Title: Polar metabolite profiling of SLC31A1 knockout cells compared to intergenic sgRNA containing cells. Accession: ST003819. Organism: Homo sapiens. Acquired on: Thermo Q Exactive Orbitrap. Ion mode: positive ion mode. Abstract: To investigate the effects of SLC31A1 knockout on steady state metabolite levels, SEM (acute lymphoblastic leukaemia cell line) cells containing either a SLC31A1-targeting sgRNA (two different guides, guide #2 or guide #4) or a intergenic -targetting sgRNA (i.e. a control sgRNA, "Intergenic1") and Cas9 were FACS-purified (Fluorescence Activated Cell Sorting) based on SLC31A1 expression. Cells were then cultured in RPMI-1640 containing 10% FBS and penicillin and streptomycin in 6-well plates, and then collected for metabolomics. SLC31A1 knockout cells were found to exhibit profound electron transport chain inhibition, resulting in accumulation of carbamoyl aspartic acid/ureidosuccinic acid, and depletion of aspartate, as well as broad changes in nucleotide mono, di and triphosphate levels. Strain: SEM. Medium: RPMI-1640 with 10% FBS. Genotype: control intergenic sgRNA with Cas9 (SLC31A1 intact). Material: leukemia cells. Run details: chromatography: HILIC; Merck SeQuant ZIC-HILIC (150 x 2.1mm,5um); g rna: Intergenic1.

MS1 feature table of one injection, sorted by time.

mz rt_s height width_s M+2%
89.618 97 4.0e5 10 -
226.180 97 4.0e5 16 -
463.130 97 3.9e5 7 -
778.536 97 3.8e5 10 -
90.177 97 3.7e5 12 -
810.678 97 3.4e5 8 -
758.595 97 3.3e5 13 -
878.568 97 3.3e5 10 -
388.342 97 3.1e5 8 -
90.290 97 2.9e5 12 -
531.407 97 2.7e5 9 -
92.620 97 2.5e5 13 -
743.541 97 2.4e5 10 -
81.618 97 2.4e5 9 -
532.439 97 2.2e5 9 -
336.326 98 1.1e6 10 -
793.591 98 1.0e6 17 -
798.597 98 9.8e5 22 -
84.284 98 8.5e5 18 -
692.556 98 7.7e5 18 -
777.558 98 7.1e5 21 -
369.351 98 6.3e5 13 -
822.598 98 5.6e5 18 -
864.641 98 5.0e5 18 -
820.583 98 5.0e5 18 -
831.571 98 4.3e5 10 -
86.951 98 3.9e5 10 -
82.951 98 3.5e5 14 -
113.132 98 3.1e5 9 -
78.503 98 2.6e5 13 -
89.729 98 2.3e5 9 -
87.511 99 1.1e6 20 -
822.634 99 9.4e5 20 -
799.637 99 7.0e5 17 -
780.586 99 7.0e5 25 -
277.179 99 6.2e5 25 -
81.505 99 5.9e5 13 -
722.509 99 5.3e5 12 -
749.620 99 4.7e5 14 -
558.420 99 3.9e5 9 -
89.953 99 3.5e5 11 -
776.641 99 2.9e5 18 -
125.000 101 1.1e6 18 -
796.581 101 1.0e6 18 -
821.623 101 9.2e5 14 -
287.237 101 7.9e5 29 -
720.550 101 7.9e5 21 -
690.540 101 7.8e5 14 -
502.040 101 7.0e5 16 -
795.570 101 6.8e5 23 -
87.398 101 6.2e5 18 -
313.321 101 5.7e5 19 -
322.245 101 5.4e5 16 -
731.604 101 5.3e5 19 -
78.174 101 5.3e5 10 -
87.175 101 4.4e5 17 -
97.076 101 4.2e5 24 -
664.526 101 4.2e5 15 -
689.557 101 4.1e5 19 -
90.177 101 3.9e5 8 -
81.392 101 3.7e5 13 -
738.540 101 3.5e5 21 -
484.384 101 3.3e5 7 -
87.846 101 2.0e5 14 -
329.005 102 9.0e5 18 -
87.734 102 8.3e5 11 -
751.543 102 7.7e5 20 -
149.075 102 5.7e5 14 -
221.117 102 5.3e5 21 -
811.665 102 5.0e5 28 -
338.268 102 4.9e5 17 -
421.316 102 4.3e5 15 -
728.521 102 3.5e5 11 -
826.628 102 3.4e5 12 -
355.248 102 2.9e5 5 -
85.394 102 2.6e5 16 -
305.247 103 1.1e6 18 -
267.195 103 1.1e6 22 -
352.160 103 8.4e5 15 -
449.148 103 8.1e5 13 -
717.560 103 6.5e5 16 -
107.085 103 5.3e5 22 -
314.973 103 5.0e5 16 -
842.659 103 5.0e5 29 -
400.254 103 4.9e5 16 -
742.536 103 4.4e5 17 -
297.242 103 4.2e5 19 -
731.574 103 4.2e5 11 -
841.646 103 3.8e5 17 -
764.556 103 3.7e5 15 -
440.357 103 3.0e5 8 -
113.071 103 2.9e5 10 -
331.002 103 2.8e5 14 -
119.062 103 2.6e5 13 -
675.541 104 1.1e6 11 -
149.047 104 9.9e5 8 -
736.575 104 8.8e5 21 -
678.504 104 6.0e5 17 -
150.057 104 5.8e5 13 -
870.992 104 5.7e5 11 -
352.321 104 5.2e5 13 -
78.174 104 5.2e5 6 -
500.378 104 5.1e5 14 -
163.130 104 4.8e5 17 -
392.253 104 4.8e5 17 -
315.270 104 4.7e5 14 -
781.590 104 3.6e5 23 -
758.603 104 3.5e5 8 -
755.574 104 2.7e5 25 -
78.285 104 2.6e5 14 -
90.514 104 2.0e5 13 -
775.638 105 9.5e5 21 -
425.010 105 9.4e5 11 -
438.971 105 8.6e5 14 -
148.052 105 5.2e5 11 -
733.589 105 4.2e5 6 -
293.247 105 3.6e5 15 -
717.589 105 3.6e5 11 -
749.582 105 3.5e5 21 -
759.605 105 3.4e5 8 -
84.283 105 3.2e5 15 -
462.966 105 3.2e5 10 -
83.036 105 2.2e5 8 -
261.168 106 1.0e6 14 -
327.008 106 1.0e6 18 -
466.175 106 9.5e5 16 -
866.038 106 9.0e5 10 -
171.138 106 6.9e5 14 -
279.231 106 5.7e5 17 -
815.694 106 5.4e5 23 -
181.086 106 4.7e5 18 -
81.505 106 4.2e5 8 -
311.221 106 3.9e5 16 -
211.180 106 3.3e5 33 -
748.613 107 1.1e6 23 -
730.572 107 9.2e5 20 -
306.125 107 7.7e5 13 -
243.183 107 6.5e5 8 -
189.164 107 5.7e5 25 -
293.211 107 5.5e5 19 -
251.000 107 4.2e5 9 -
78.779 107 3.9e5 15 -
293.195 107 3.9e5 6 -
742.573 107 3.9e5 17 -
266.084 107 3.6e5 13 -
972.731 107 3.4e5 18 -
283.190 107 2.8e5 20 -
316.211 109 8.3e5 11 -
106.013 109 7.1e5 10 -
209.117 109 6.8e5 14 -
237.112 109 6.0e5 13 -
277.216 109 4.4e5 22 -
776.607 109 4.4e5 23 -
291.231 109 4.3e5 22 -
285.184 109 4.1e5 10 -
120.072 109 4.0e5 10 -
299.161 109 3.7e5 5 -
321.205 109 3.5e5 16 -
377.178 109 3.5e5 14 -
329.211 109 3.4e5 18 -
219.101 109 3.4e5 24 -
520.509 109 3.3e5 9 -
76.030 109 2.6e5 15 -
522.355 110 8.9e5 16 -
235.169 110 8.8e5 23 -
215.143 110 8.7e5 19 -
118.069 110 8.4e5 8 -
187.148 110 7.6e5 13 -
255.122 110 7.0e5 11 -
258.149 110 6.3e5 18 -
318.130 110 6.1e5 19 -
249.185 110 5.6e5 18 -
121.101 110 5.6e5 21 -
266.183 110 5.5e5 21 -
131.086 110 4.4e5 16 -
99.055 110 4.2e5 38 -
295.190 110 3.8e5 8 -
269.138 110 3.8e5 13 -
237.185 110 3.7e5 10 -
315.275 110 3.3e5 13 -
309.206 110 2.9e5 29 -
263.164 111 1.1e6 17 -
219.174 111 7.1e5 14 -
309.227 111 6.7e5 10 -
346.164 111 6.2e5 24 -
424.026 111 6.1e5 8 -
293.175 111 6.0e5 8 -
287.200 111 4.9e5 18 -
251.164 111 3.8e5 20 -
78.042 111 3.8e5 16 -
231.138 111 3.1e5 8 -
117.091 112 1.1e6 10 -
496.339 112 9.1e5 22 -
282.206 112 8.7e5 19 -
211.169 112 8.1e5 20 -
247.169 112 7.2e5 18 -
175.148 112 6.8e5 18 -
192.138 112 6.3e5 9 -
359.148 112 5.6e5 28 -
271.205 112 5.0e5 17 -
137.096 112 4.7e5 18 -
388.211 112 4.4e5 13 -
133.101 112 4.1e5 28 -
292.110 112 3.9e5 7 -
162.076 112 3.8e5 11 -
289.179 112 3.5e5 16 -
299.184 112 3.4e5 6 -
165.113 112 3.2e5 6 -
225.196 112 2.9e5 20 -
256.227 112 2.6e5 10 -
223.169 112 2.4e5 9 -
301.216 113 1.1e6 22 -
193.159 113 8.6e5 18 -
501.114 113 8.3e5 14 -
209.153 113 7.3e5 16 -
278.094 113 7.3e5 9 -
549.978 113 7.1e5 11 -
353.078 113 6.7e5 22 -
276.159 113 6.0e5 14 -
335.221 113 5.5e5 18 -
295.226 113 4.9e5 18 -
289.216 113 4.8e5 14 -
211.133 113 4.5e5 16 -
305.211 113 3.6e5 10 -
135.117 113 3.5e5 23 -
279.093 113 3.2e5 9 -
318.214 113 3.0e5 8 -
273.221 113 2.8e5 18 -
115.075 113 2.5e5 22 -
294.206 113 2.1e5 15 -
299.200 114 9.4e5 20 -
181.122 114 5.2e5 14 -
291.195 114 4.7e5 21 -
119.085 114 4.2e5 28 -
123.117 114 3.8e5 20 -
331.154 114 3.7e5 9 -
336.253 114 3.6e5 9 -
123.044 114 3.5e5 9 -
111.080 114 3.3e5 12 -
193.122 114 3.3e5 20 -
246.068 114 3.2e5 7 -
256.154 114 3.2e5 7 -
191.143 114 3.1e5 18 -
221.153 114 3.0e5 13 -
131.107 114 2.9e5 18 -
365.135 114 2.9e5 20 -
139.112 114 2.8e5 27 -
307.226 114 2.7e5 16 -
147.117 114 2.4e5 21 -
217.107 115 9.4e5 9 -
214.180 115 5.9e5 13 -
333.205 115 5.4e5 21 -
209.060 115 4.8e5 17 -
285.221 115 4.3e5 23 -
321.019 115 3.6e5 13 -
173.081 115 3.4e5 9 -
316.198 115 2.3e5 21 -
255.159 117 7.6e5 10 -
195.138 117 4.2e5 15 -
109.101 117 4.1e5 39 -
261.185 117 3.4e5 20 -
241.170 117 3.3e5 13 -
151.112 117 3.2e5 20 -
302.211 117 3.1e5 5 -
674.285 117 2.8e5 7 -
207.138 117 2.7e5 15 -
139.075 117 2.5e5 21 -
163.133 118 1.1e6 7 -
137.060 118 7.3e5 25 -
228.123 118 5.4e5 9 -
117.055 118 5.3e5 7 -
254.211 118 5.0e5 9 -
438.169 118 4.8e5 8 -
153.091 118 4.3e5 12 -
487.099 118 4.2e5 15 -
244.206 118 3.7e5 21 -
238.099 118 3.7e5 13 -
177.091 118 3.4e5 23 -
179.107 118 3.0e5 18 -
191.179 118 2.8e5 26 -
91.054 118 2.6e5 8 -
175.075 118 2.2e5 13 -
170.096 118 2.2e5 37 -
114.037 119 7.8e5 9 -
123.080 119 7.4e5 22 -
392.170 119 6.7e5 13 -
288.216 119 3.0e5 8 -
95.085 119 2.9e5 17 -
371.326 119 2.9e5 10 -
165.091 119 2.5e5 22 -
159.117 119 1.5e5 9 -
357.087 120 1.0e6 9 -
216.196 120 9.5e5 10 -
473.083 120 8.9e5 14 -
352.132 120 4.2e5 9 -
240.196 120 3.7e5 8 -
307.111 120 3.2e5 7 -
286.201 120 3.1e5 14 -
373.061 120 2.9e5 8 -
230.139 120 2.8e5 92 -
141.091 120 2.5e5 14 -
227.128 120 2.1e5 6 -
274.201 121 1.1e6 10 -
331.190 121 8.8e5 12 -
237.169 121 4.8e5 7 -
84.620 121 4.2e5 16 -
242.175 121 4.2e5 12 -
297.130 121 2.9e5 9 -
520.333 121 2.7e5 9 -
173.133 121 2.7e5 16 -
74.096 121 2.3e5 119 -
149.117 121 1.7e5 5 -
432.279 122 5.8e5 9 -
183.102 122 4.7e5 9 -
230.117 122 3.9e5 8 -
476.306 122 3.4e5 13 -
208.112 122 3.0e5 8 -
177.127 122 2.7e5 15 -
270.170 122 2.6e5 8 -
228.159 122 2.5e5 13 -
199.169 122 1.9e5 6 -
179.126 122 1.8e5 38 -
155.107 123 6.0e5 25 -
240.232 123 4.2e5 13 -
357.133 123 4.2e5 17 -
180.102 123 3.6e5 20 -
375.143 123 3.3e5 14 -
195.076 123 2.1e5 7 -
186.049 123 1.7e5 6 -
388.253 125 9.0e5 9 -
208.169 125 6.8e5 9 -
184.052 125 6.7e5 9 -
309.126 125 4.8e5 8 -
181.159 125 4.4e5 10 -
341.138 125 3.6e5 17 -
491.040 125 3.0e5 8 -
227.164 125 2.9e5 12 -
168.138 125 2.7e5 81 -
465.078 125 1.9e5 7 -
193.143 126 9.5e5 7 -
266.172 126 6.9e5 7 -
163.148 126 5.3e5 9 -
207.149 126 3.1e5 8 -
254.087 126 2.5e5 8 -
243.206 126 2.3e5 6 -
124.112 126 2.0e5 8 -
219.050 126 2.0e5 5 -
122.096 126 1.9e5 9 -
395.995 127 5.4e5 10 -
413.021 127 3.3e5 7 -
358.183 127 1.9e5 10 -
344.227 128 1.1e6 8 -
165.031 128 7.5e5 7 -
206.092 128 4.4e5 9 -
327.201 128 3.4e5 9 -
89.060 128 3.3e5 7 -
266.223 128 2.2e5 9 -
277.199 128 2.1e5 124 -
367.209 128 2.0e5 14 -
154.123 128 1.9e5 41 -
130.086 129 3.9e5 19 -
73.065 129 3.3e5 30 -
166.123 129 2.3e5 13 -
161.092 129 1.8e5 5 -
151.075 129 1.5e5 9 -
300.201 130 1.1e6 7 -
251.175 130 5.2e5 10 -
369.351 130 2.5e5 29 -
327.982 130 2.4e5 8 -
443.197 130 2.1e5 9 -
200.128 130 1.8e5 7 -
177.091 130 1.7e5 6 -
182.118 130 1.4e5 8 -
433.330 130 1.2e5 8 -
230.175 132 1.0e6 6 -
299.076 132 5.0e5 7 -
310.248 132 5.0e5 10 -
190.119 132 3.8e5 10 -
233.124 132 3.6e5 9 -
152.107 132 3.2e5 23 -
208.133 132 2.7e5 9 -
156.081 132 2.4e5 10 -
194.154 132 2.3e5 8 -
198.112 132 2.0e5 95 -
317.157 132 1.6e5 5 -
156.102 132 1.3e5 57 -
184.170 133 3.6e5 10 -
199.083 133 2.5e5 16 -
473.221 133 2.5e5 13 -
253.104 133 2.3e5 10 -
315.264 133 2.1e5 8 -
231.108 133 1.7e5 7 -
263.081 133 1.6e5 16 -
281.149 133 1.5e5 6 -
296.233 133 1.4e5 6 -
516.008 134 7.9e5 8 45
193.133 134 5.7e5 134 -
151.087 134 4.6e5 9 -
400.243 134 4.5e5 21 -
485.083 134 2.9e5 9 -
